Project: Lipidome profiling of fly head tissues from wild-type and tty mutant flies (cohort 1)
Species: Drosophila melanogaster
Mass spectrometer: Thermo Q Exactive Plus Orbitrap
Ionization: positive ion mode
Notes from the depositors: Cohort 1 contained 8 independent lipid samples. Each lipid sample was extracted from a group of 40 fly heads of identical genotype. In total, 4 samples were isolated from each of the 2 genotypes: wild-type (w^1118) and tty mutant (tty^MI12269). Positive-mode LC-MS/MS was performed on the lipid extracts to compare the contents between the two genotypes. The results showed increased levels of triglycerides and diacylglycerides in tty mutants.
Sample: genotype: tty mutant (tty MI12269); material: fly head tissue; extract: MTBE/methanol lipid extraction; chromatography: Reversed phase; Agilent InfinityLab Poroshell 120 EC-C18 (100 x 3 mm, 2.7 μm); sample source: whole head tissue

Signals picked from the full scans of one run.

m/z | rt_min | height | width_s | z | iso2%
748.696 | 17.02 | 7.5e4 | 4 | - | -
683.573 | 17.03 | 5.5e5 | 13 | - | -
309.257 | 17.03 | 5.2e5 | 11 | - | -
989.930 | 17.03 | 3.2e5 | 11 | 1 | -
716.522 | 17.03 | 2.5e5 | 60 | - | -
810.753 | 17.03 | 2.4e5 | 12 | - | -
797.732 | 17.03 | 2.0e5 | 6 | - | -
692.634 | 17.03 | 2.0e5 | 20 | - | -
910.791 | 17.03 | 1.7e5 | 9 | 1 | -
758.222 | 17.03 | 1.4e5 | 24 | - | -
1014.942 | 17.03 | 1.2e5 | 8 | - | -
875.825 | 17.03 | 1.0e5 | 9 | - | -
867.821 | 17.04 | 4.5e5 | 11 | 1 | -
478.389 | 17.04 | 3.1e5 | 330 | - | -
693.637 | 17.04 | 1.4e5 | 12 | - | -
830.723 | 17.04 | 8.8e4 | 7 | - | -
403.232 | 17.04 | 8.5e4 | 15 | - | -
792.780 | 17.04 | 6.9e4 | 4 | - | -
506.421 | 17.05 | 2.7e5 | 286 | - | -
912.837 | 17.05 | 8.5e4 | 12 | - | -
763.664 | 17.05 | 6.6e4 | 9 | - | -
684.577 | 17.06 | 3.4e5 | 9 | - | -
589.948 | 17.06 | 9.4e4 | 33 | - | -
654.618 | 17.07 | 3.7e5 | 11 | 1 | -
538.882 | 17.07 | 8.7e4 | 45 | - | -
530.442 | 17.07 | 7.3e4 | 12 | - | -
449.912 | 17.07 | 6.8e4 | 16 | - | -
380.279 | 17.08 | 8.0e4 | 9 | - | -
659.574 | 17.08 | 7.1e4 | 8 | - | -
978.933 | 17.08 | 7.6e4 | 12 | - | -
719.541 | 17.09 | 1.4e5 | 37 | - | -
548.467 | 17.09 | 1.4e5 | 41 | - | -
638.596 | 17.09 | 1.0e5 | 6 | - | -
385.373 | 17.09 | 8.3e4 | 13 | - | -
656.625 | 17.09 | 7.5e4 | 8 | - | -
1060.003 | 17.09 | 6.6e4 | 8 | - | -
384.361 | 17.10 | 2.0e5 | 12 | - | -
874.822 | 17.10 | 1.5e5 | 13 | - | -
464.292 | 17.10 | 1.3e5 | 24 | - | -
1000.927 | 17.10 | 1.0e5 | 12 | - | -
935.804 | 17.10 | 1.0e5 | 7 | - | -
1015.945 | 17.10 | 8.8e4 | 12 | - | -
363.228 | 17.10 | 8.7e4 | 9 | - | -
636.665 | 17.11 | 1.2e5 | 12 | - | -
520.436 | 17.12 | 2.9e5 | 118 | - | -
325.289 | 17.12 | 2.0e5 | 8 | - | -
851.710 | 17.12 | 1.2e5 | 42 | - | -
690.507 | 17.12 | 1.0e5 | 4 | - | -
354.285 | 17.12 | 6.6e4 | 11 | - | -
637.592 | 17.13 | 1.6e5 | 9 | - | -
327.008 | 17.13 | 1.4e5 | 303 | - | -
662.681 | 17.13 | 1.1e5 | 11 | - | -
331.284 | 17.13 | 9.9e4 | 3 | - | -
956.864 | 17.14 | 5.8e5 | 13 | 1 | -
311.273 | 17.14 | 4.7e5 | 11 | 1 | -
921.903 | 17.15 | 8.7e4 | 10 | - | -
897.788 | 17.15 | 1.3e5 | 13 | - | -
839.817 | 17.15 | 9.8e4 | 10 | - | -
841.762 | 17.15 | 8.0e4 | 11 | - | -
852.713 | 17.15 | 7.6e4 | 22 | - | -
906.884 | 17.16 | 1.3e5 | 8 | - | -
771.647 | 17.16 | 9.1e4 | 17 | - | -
313.289 | 17.17 | 2.3e5 | 18 | - | -
920.899 | 17.17 | 1.3e5 | 12 | - | -
819.780 | 17.17 | 1.1e5 | 9 | - | -
537.524 | 17.17 | 7.1e4 | 11 | - | -
853.726 | 17.18 | 2.9e5 | 60 | 1 | -
933.903 | 17.18 | 1.5e5 | 8 | - | -
947.919 | 17.18 | 1.1e5 | 11 | - | -
670.641 | 17.18 | 1.0e5 | 11 | - | -
839.783 | 17.18 | 9.5e4 | 8 | - | -
714.507 | 17.18 | 7.6e4 | 10 | - | -
663.685 | 17.18 | 7.1e4 | 10 | - | -
688.696 | 17.18 | 6.7e4 | 9 | 1 | -
827.710 | 17.19 | 3.0e5 | 62 | 1 | 20
825.694 | 17.19 | 2.2e5 | 56 | - | -
591.571 | 17.19 | 1.6e5 | 11 | - | -
563.540 | 17.19 | 1.4e5 | 7 | - | -
907.888 | 17.19 | 1.1e5 | 7 | - | -
708.665 | 17.20 | 2.8e5 | 10 | 1 | -
364.233 | 17.20 | 2.2e5 | 330 | - | -
839.789 | 17.20 | 1.0e5 | 3 | - | -
668.635 | 17.21 | 5.9e5 | 12 | 1 | -
507.424 | 17.21 | 7.7e4 | 7 | - | -
923.804 | 17.21 | 6.9e4 | 9 | - | -
409.383 | 17.22 | 3.3e5 | 10 | 1 | -
845.796 | 17.23 | 1.1e5 | 9 | - | -
932.899 | 17.24 | 1.6e5 | 9 | - | -
865.832 | 17.24 | 1.4e5 | 11 | - | -
435.314 | 17.24 | 9.5e4 | 4 | - | -
1032.955 | 17.24 | 7.9e4 | 8 | - | -
592.575 | 17.24 | 7.6e4 | 16 | - | -
818.905 | 17.24 | 7.3e4 | 15 | - | -
589.556 | 17.24 | 6.5e4 | 8 | - | -
944.864 | 17.25 | 5.1e5 | 15 | 1 | -
565.556 | 17.25 | 2.1e5 | 11 | 1 | -
946.915 | 17.25 | 1.8e5 | 11 | - | -
867.777 | 17.25 | 1.5e5 | 11 | 1 | -
314.292 | 17.26 | 7.2e4 | 12 | - | -
730.779 | 17.26 | 7.0e4 | 5 | - | -
810.752 | 17.27 | 1.8e5 | 7 | - | -
673.590 | 17.27 | 7.6e4 | 7 | - | -
1031.952 | 17.28 | 9.3e4 | 5 | - | -
386.378 | 17.28 | 9.8e4 | 12 | - | -
893.793 | 17.28 | 9.7e4 | 8 | - | -
965.930 | 17.28 | 8.1e4 | 7 | - | -
950.909 | 17.28 | 7.5e4 | 10 | 1 | -
825.773 | 17.29 | 1.9e5 | 10 | - | -
743.542 | 17.29 | 1.3e5 | 41 | - | -
534.886 | 17.29 | 8.4e4 | 32 | - | -
705.716 | 17.29 | 7.6e4 | 10 | - | -
761.588 | 17.29 | 7.5e4 | 6 | - | -
673.666 | 17.29 | 7.4e4 | 12 | - | -
369.577 | 17.29 | 7.0e4 | 10 | - | -
611.185 | 17.29 | 6.7e4 | 33 | 1 | -
306.264 | 17.29 | 6.5e4 | 16 | - | -
976.927 | 17.30 | 3.4e5 | 10 | - | -
304.248 | 17.30 | 2.2e5 | 324 | - | -
432.332 | 17.30 | 1.0e5 | 286 | - | -
978.933 | 17.30 | 1.0e5 | 7 | - | -
972.932 | 17.30 | 9.6e4 | 8 | 1 | -
689.694 | 17.30 | 9.5e4 | 12 | 1 | -
356.279 | 17.30 | 7.0e4 | 33 | - | -
537.879 | 17.31 | 4.3e5 | 366 | - | -
1026.996 | 17.31 | 2.1e5 | 8 | 1 | 45
658.651 | 17.31 | 1.9e5 | 7 | 1 | -
915.857 | 17.31 | 1.6e5 | 15 | - | -
703.709 | 17.32 | 4.5e5 | 11 | 1 | -
372.361 | 17.32 | 2.5e5 | 11 | - | -
810.752 | 17.32 | 1.7e5 | 3 | - | -
970.879 | 17.32 | 8.4e4 | 18 | 1 | -
909.858 | 17.33 | 4.3e5 | 11 | 1 | -
990.942 | 17.33 | 3.5e5 | 9 | 1 | -
911.803 | 17.33 | 2.8e5 | 12 | - | -
977.930 | 17.33 | 2.4e5 | 11 | - | -
993.900 | 17.33 | 1.4e5 | 11 | - | -
371.367 | 17.33 | 1.2e5 | 10 | - | -
384.295 | 17.33 | 7.3e4 | 24 | - | -
1004.949 | 17.33 | 7.1e4 | 8 | - | -
879.741 | 17.34 | 9.9e4 | 18 | - | -
1016.958 | 17.35 | 2.2e5 | 12 | - | -
650.681 | 17.35 | 1.3e5 | 10 | - | -
851.824 | 17.35 | 1.1e5 | 3 | - | -
397.374 | 17.36 | 1.5e5 | 10 | - | -
810.749 | 17.36 | 1.0e5 | 16 | - | -
699.605 | 17.36 | 8.7e4 | 17 | - | -
1002.942 | 17.37 | 2.0e5 | 13 | - | -
800.682 | 17.37 | 1.1e5 | 7 | - | -
764.574 | 17.37 | 8.7e4 | 20 | 1 | -
914.853 | 17.38 | 2.3e5 | 14 | - | -
912.807 | 17.38 | 1.9e5 | 11 | - | -
591.947 | 17.38 | 1.4e5 | 278 | - | -
677.623 | 17.38 | 1.0e5 | 14 | - | -
876.837 | 17.39 | 2.0e5 | 11 | - | -
937.819 | 17.39 | 2.0e5 | 12 | - | -
1017.961 | 17.39 | 1.2e5 | 11 | - | -
1042.974 | 17.39 | 7.0e4 | 8 | - | -
597.937 | 17.40 | 2.0e5 | 316 | - | -
963.835 | 17.40 | 1.3e5 | 11 | - | -
1003.946 | 17.40 | 1.2e5 | 10 | - | -
994.902 | 17.40 | 9.0e4 | 13 | 1 | -
1028.958 | 17.40 | 8.0e4 | 12 | 1 | -
832.241 | 17.40 | 7.3e4 | 20 | - | -
877.841 | 17.41 | 1.2e5 | 9 | - | -
895.852 | 17.41 | 1.2e5 | 13 | - | -
938.823 | 17.43 | 1.3e5 | 11 | 1 | -
960.888 | 17.44 | 6.3e5 | 13 | - | -
399.398 | 17.45 | 7.8e4 | 12 | - | -
706.649 | 17.46 | 1.1e5 | 14 | 1 | -
964.838 | 17.46 | 8.4e4 | 14 | - | -
371.316 | 17.47 | 7.5e5 | 317 | - | -
984.895 | 17.47 | 6.5e5 | 13 | 1 | 31
343.154 | 17.47 | 3.9e5 | 319 | - | -
381.343 | 17.47 | 1.3e5 | 6 | - | -
902.852 | 17.47 | 7.0e4 | 12 | 1 | -
671.574 | 17.49 | 6.5e4 | 46 | - | -
332.149 | 17.51 | 1.4e5 | 319 | - | -
687.605 | 17.52 | 5.1e5 | 11 | 1 | 12
664.697 | 17.52 | 1.0e5 | 15 | 1 | -
403.232 | 17.52 | 7.3e4 | 297 | - | -
710.681 | 17.53 | 1.4e5 | 12 | 1 | -
1011.915 | 17.53 | 9.3e4 | 13 | - | -
315.304 | 17.55 | 7.6e4 | 15 | - | -
923.874 | 17.55 | 7.4e4 | 16 | - | -
1010.911 | 17.57 | 1.2e5 | 14 | - | -
948.931 | 17.57 | 6.9e4 | 9 | 1 | -
565.556 | 17.60 | 6.6e4 | 11 | - | -
972.895 | 17.60 | 3.3e5 | 15 | 1 | -
869.793 | 17.60 | 9.2e4 | 11 | 1 | -
1127.062 | 17.61 | 6.5e5 | 11 | 1 | 45
434.311 | 17.61 | 2.8e5 | 325 | - | -
895.809 | 17.61 | 1.4e5 | 9 | 1 | 20
708.666 | 17.61 | 1.2e5 | 18 | - | -
867.847 | 17.62 | 7.1e4 | 10 | - | -
690.712 | 17.62 | 7.0e4 | 16 | 1 | -
591.571 | 17.63 | 8.6e4 | 12 | - | -
392.288 | 17.66 | 2.4e5 | 306 | - | -
315.123 | 17.66 | 2.1e5 | 305 | - | -
825.773 | 17.66 | 7.6e4 | 7 | - | -
679.639 | 17.66 | 6.8e4 | 9 | - | -
701.620 | 17.67 | 5.7e5 | 12 | 1 | -
998.911 | 17.67 | 7.8e4 | 17 | 1 | -
363.228 | 17.67 | 7.2e4 | 26 | - | -
724.697 | 17.68 | 2.2e5 | 11 | 1 | -
810.753 | 17.71 | 6.5e4 | 15 | - | -
916.869 | 17.72 | 4.5e5 | 11 | 1 | 27
703.627 | 17.72 | 9.2e4 | 11 | - | -
908.864 | 17.72 | 3.3e5 | 12 | 1 | 22
447.347 | 17.72 | 1.9e5 | 306 | - | -
1004.958 | 17.72 | 9.6e4 | 10 | - | -
879.856 | 17.72 | 6.7e4 | 11 | - | -
1031.977 | 17.73 | 6.6e4 | 12 | - | -
432.885 | 17.74 | 2.3e5 | 295 | - | -
329.005 | 17.74 | 1.2e5 | 308 | - | -
344.157 | 17.74 | 1.0e5 | 307 | - | -
878.853 | 17.75 | 9.2e4 | 15 | - | -
965.850 | 17.76 | 2.0e5 | 13 | - | -
678.712 | 17.76 | 1.0e5 | 11 | - | -
385.383 | 17.77 | 4.1e5 | 12 | 1 | 6
420.319 | 17.77 | 1.8e5 | 298 | - | -
939.835 | 17.77 | 1.7e5 | 11 | 1 | 27
1030.973 | 17.77 | 1.1e5 | 10 | - | -
1044.990 | 17.77 | 9.1e4 | 13 | - | -
1018.974 | 17.77 | 7.8e4 | 11 | 1 | -
376.342 | 17.77 | 7.0e4 | 270 | - | -
667.639 | 17.78 | 1.0e5 | 11 | 1 | -
383.358 | 17.78 | 8.6e4 | 18 | - | -
689.621 | 17.79 | 8.5e4 | 11 | - | -
904.867 | 17.79 | 7.8e4 | 12 | - | -
369.343 | 17.79 | 6.9e4 | 10 | - | -
992.870 | 17.80 | 9.6e4 | 13 | - | -
684.666 | 17.81 | 3.1e5 | 9 | 1 | -
370.201 | 17.81 | 1.9e5 | 286 | - | -
966.854 | 17.81 | 1.5e5 | 13 | 1 | -
1015.944 | 17.83 | 6.7e4 | 15 | - | -
991.866 | 17.85 | 1.4e5 | 13 | - | -
797.743 | 17.86 | 7.5e4 | 13 | - | -
923.883 | 17.87 | 7.5e4 | 11 | - | -
1012.927 | 17.89 | 5.9e5 | 12 | 1 | 29
388.342 | 17.92 | 1.4e5 | 294 | - | -
338.342 | 17.92 | 6.5e5 | 316 | - | -
399.398 | 17.92 | 4.3e5 | 10 | 1 | 7
698.682 | 17.92 | 3.6e5 | 10 | 1 | -
681.654 | 17.92 | 1.1e5 | 11 | - | -
301.289 | 17.92 | 8.6e4 | 19 | - | -
703.637 | 17.93 | 1.1e5 | 10 | 1 | -
948.896 | 17.95 | 4.4e5 | 13 | 1 | -
1038.943 | 17.98 | 6.6e4 | 15 | - | -
950.902 | 17.99 | 1.0e5 | 14 | - | -
892.869 | 18.01 | 8.0e5 | 10 | 1 | 22
975.915 | 18.01 | 3.0e5 | 16 | - | -
428.891 | 18.01 | 1.5e5 | 299 | - | -
399.347 | 18.01 | 7.0e4 | 298 | - | -
692.728 | 18.02 | 1.0e5 | 26 | 1 | -
363.228 | 18.03 | 6.7e4 | 23 | - | -
918.885 | 18.04 | 8.1e5 | 10 | 1 | 22
419.316 | 18.04 | 5.8e5 | 319 | - | -
974.911 | 18.04 | 4.0e5 | 16 | - | -
1193.109 | 18.04 | 1.3e5 | 11 | 1 | -
923.840 | 18.04 | 1.0e5 | 10 | - | -
897.825 | 18.04 | 1.0e5 | 9 | - | -
1000.927 | 18.06 | 1.6e5 | 16 | 1 | -
449.912 | 18.06 | 6.6e4 | 281 | - | -
718.744 | 18.06 | 6.5e4 | 11 | 1 | -
659.707 | 18.09 | 7.1e4 | 10 | - | -
460.363 | 18.11 | 1.5e5 | 303 | - | -
339.345 | 18.13 | 1.8e5 | 288 | - | -
944.901 | 18.16 | 7.4e4 | 10 | 1 | -
937.899 | 18.17 | 9.6e4 | 15 | 1 | -
964.918 | 18.23 | 2.2e5 | 13 | 1 | -
967.867 | 18.24 | 9.0e4 | 11 | - | -
994.886 | 18.24 | 7.8e4 | 14 | 1 | -
993.882 | 18.27 | 1.2e5 | 13 | - | -
1019.898 | 18.27 | 8.9e4 | 15 | 1 | 26
1014.943 | 18.28 | 8.2e5 | 13 | 1 | -
1042.969 | 18.28 | 6.6e4 | 14 | - | -
750.713 | 18.29 | 1.0e5 | 11 | - | -
750.806 | 18.30 | 1.8e5 | 10 | 1 | 15
1040.959 | 18.31 | 1.7e5 | 15 | 1 | -
430.888 | 18.36 | 2.9e5 | 297 | - | -
360.181 | 18.36 | 2.2e5 | 322 | - | -
762.713 | 18.38 | 8.4e4 | 10 | - | -
772.791 | 18.41 | 7.0e4 | 14 | 1 | -
372.319 | 18.42 | 1.9e5 | 297 | - | -
736.827 | 18.43 | 3.0e5 | 9 | 1 | 13
976.927 | 18.43 | 1.6e5 | 18 | 1 | 27
741.782 | 18.43 | 1.0e5 | 7 | 1 | -
1002.943 | 18.47 | 1.3e5 | 18 | - | -
434.882 | 18.47 | 1.0e5 | 282 | - | -
920.901 | 18.49 | 2.1e5 | 11 | 1 | 25
1003.946 | 18.49 | 9.5e4 | 19 | - | -
947.920 | 18.54 | 1.1e5 | 10 | 1 | -
946.916 | 18.56 | 1.6e5 | 11 | - | -
764.728 | 18.58 | 8.3e4 | 11 | 1 | -
687.738 | 18.63 | 1.1e5 | 11 | - | -
704.764 | 18.63 | 8.5e4 | 10 | - | -
964.927 | 18.66 | 7.1e4 | 16 | 1 | 24
990.943 | 18.72 | 5.1e5 | 15 | 1 | -
995.898 | 18.72 | 6.8e4 | 13 | 1 | -
363.228 | 18.73 | 7.0e4 | 229 | - | -
992.949 | 18.75 | 1.4e5 | 15 | - | -
1016.959 | 18.78 | 5.1e5 | 16 | 1 | 28
1042.974 | 18.79 | 1.9e5 | 20 | 1 | -
359.316 | 18.90 | 9.7e4 | 282 | - | -
548.504 | 18.92 | 1.1e5 | 285 | - | -
1004.959 | 18.92 | 8.8e4 | 19 | 1 | -
503.555 | 18.94 | 1.2e5 | 11 | - | -
774.807 | 18.95 | 3.6e5 | 12 | 1 | 16
834.901 | 18.98 | 9.9e4 | 11 | 1 | -
801.826 | 19.04 | 8.4e4 | 16 | - | -
800.822 | 19.07 | 1.4e5 | 17 | - | -
1019.978 | 19.21 | 2.3e5 | 18 | - | -
1018.974 | 19.27 | 3.2e5 | 19 | - | -
1020.981 | 19.29 | 8.6e4 | 17 | 1 | -
447.915 | 19.30 | 8.0e4 | 277 | - | -
1046.997 | 19.32 | 7.4e4 | 19 | - | -
1044.990 | 19.38 | 2.5e5 | 20 | 1 | -
1071.006 | 19.49 | 1.1e5 | 18 | 1 | -
503.555 | 19.51 | 7.8e4 | 11 | 1 | -
802.838 | 19.57 | 6.1e5 | 12 | 1 | -
531.587 | 19.57 | 1.6e5 | 12 | 1 | -
807.793 | 19.57 | 1.0e5 | 12 | 1 | 20
776.822 | 19.57 | 9.6e4 | 13 | 1 | -
862.932 | 19.59 | 1.8e5 | 12 | 1 | 22
804.844 | 19.60 | 1.1e5 | 11 | - | -
828.853 | 19.71 | 1.5e5 | 15 | 1 | 19
407.283 | 19.79 | 8.4e4 | 276 | - | -
1047.006 | 19.81 | 1.2e5 | 23 | - | -
1048.009 | 19.96 | 9.2e4 | 23 | - | -
1073.021 | 20.03 | 1.4e5 | 18 | - | -
1074.025 | 20.06 | 1.1e5 | 17 | - | -
1100.040 | 20.09 | 8.3e4 | 19 | - | -
764.822 | 20.10 | 7.2e4 | 13 | - | -
1099.037 | 20.17 | 1.1e5 | 19 | - | -
406.280 | 20.19 | 3.7e5 | 300 | - | -
1125.053 | 20.19 | 6.5e4 | 22 | - | -
388.212 | 20.21 | 1.1e5 | 282 | - | -
804.854 | 20.21 | 1.2e5 | 11 | 1 | 18
531.587 | 20.21 | 9.6e4 | 12 | 1 | -
835.824 | 20.22 | 1.1e5 | 12 | 1 | 21
830.869 | 20.23 | 5.9e5 | 12 | 1 | 19
560.621 | 20.23 | 6.6e4 | 12 | 1 | -
559.618 | 20.26 | 1.3e5 | 13 | - | -
890.963 | 20.28 | 8.3e4 | 13 | - | -
321.240 | 20.33 | 7.0e4 | 233 | - | -
857.888 | 20.35 | 6.9e4 | 16 | - | -
856.885 | 20.41 | 1.1e5 | 17 | - | -
860.916 | 20.53 | 8.0e4 | 13 | 1 | 25
1101.053 | 20.74 | 1.3e5 | 16 | - | -
1102.056 | 20.77 | 9.2e4 | 16 | 1 | 16
1127.068 | 20.80 | 1.1e5 | 19 | 1 | 37
559.618 | 20.97 | 8.6e4 | 12 | 1 | -
832.885 | 20.97 | 7.2e4 | 11 | - | -
307.100 | 20.98 | 8.0e4 | 268 | - | -
858.900 | 21.01 | 2.2e5 | 12 | 1 | 20
416.374 | 21.02 | 7.7e4 | 278 | - | -
464.374 | 21.05 | 6.6e4 | 273 | - | -
384.207 | 21.09 | 2.4e5 | 247 | - | -
413.266 | 21.25 | 1.1e5 | 234 | - | -
393.297 | 21.35 | 1.5e5 | 233 | - | -
888.947 | 21.35 | 1.3e5 | 13 | 1 | 23
441.298 | 21.37 | 9.2e4 | 229 | - | -
1129.084 | 21.51 | 1.0e5 | 16 | - | -
1130.087 | 21.54 | 9.3e4 | 16 | - | -
1155.100 | 21.59 | 1.1e5 | 17 | 1 | -
511.077 | 21.59 | 9.2e4 | 198 | - | -
451.019 | 21.63 | 1.3e5 | 198 | - | -
832.921 | 21.64 | 8.5e4 | 12 | 1 | -
375.157 | 21.74 | 6.8e4 | 234 | 1 | -
360.324 | 21.75 | 1.1e5 | 240 | - | -
886.932 | 21.87 | 7.6e4 | 12 | 1 | 24
743.419 | 21.88 | 8.2e4 | 182 | 1 | -
331.209 | 22.08 | 7.4e4 | 154 | - | -
516.209 | 22.11 | 1.4e5 | 16 | - | -
354.140 | 22.19 | 7.4e4 | 16 | - | -
365.136 | 22.20 | 2.7e5 | 235 | 1 | -
365.106 | 22.23 | 8.2e4 | 15 | - | -
337.105 | 22.25 | 2.5e5 | 236 | - | -
400.182 | 22.25 | 9.3e4 | 11 | 1 | -
433.005 | 22.26 | 2.2e5 | 10 | 1 | -
515.009 | 22.27 | 1.3e5 | 8 | 1 | -
301.141 | 22.28 | 1.7e5 | 25 | - | -
746.572 | 22.28 | 1.0e5 | 12 | 1 | 11
752.558 | 22.28 | 6.6e4 | 12 | 1 | -
399.179 | 22.29 | 4.4e5 | 12 | - | -
730.576 | 22.29 | 2.9e5 | 20 | 1 | -
351.002 | 22.29 | 2.7e5 | 10 | 1 | -
718.540 | 22.29 | 2.7e5 | 26 | 1 | 8
742.540 | 22.29 | 2.0e5 | 28 | 1 | -
728.560 | 22.29 | 1.8e5 | 24 | 1 | -
810.527 | 22.29 | 1.1e5 | 9 | 1 | -
766.537 | 22.29 | 8.0e4 | 11 | - | -
788.545 | 22.30 | 3.7e5 | 25 | - | -
744.556 | 22.30 | 3.1e5 | 25 | 1 | -
716.524 | 22.30 | 2.1e5 | 31 | 1 | -
790.562 | 22.30 | 1.4e5 | 22 | 1 | 12
740.524 | 22.30 | 1.4e5 | 25 | - | -
689.561 | 22.30 | 1.1e5 | 25 | 1 | 9
381.110 | 22.30 | 6.6e4 | 12 | 1 | -
762.530 | 22.40 | 7.1e4 | 25 | - | -
426.989 | 22.41 | 7.8e4 | 13 | - | -
786.530 | 22.42 | 2.2e5 | 26 | 1 | -
789.549 | 22.42 | 1.8e5 | 25 | - | -
784.514 | 22.42 | 1.4e5 | 26 | - | -
785.518 | 22.45 | 6.9e4 | 26 | - | -
782.499 | 22.45 | 9.2e4 | 27 | 1 | -
404.994 | 22.49 | 6.7e4 | 21 | - | -
322.991 | 22.56 | 1.7e5 | 25 | - | -
356.941 | 22.66 | 1.0e5 | 33 | 1 | 41
301.045 | 22.67 | 1.2e5 | 29 | 1 | -
398.977 | 22.70 | 6.7e4 | 26 | 1 | -
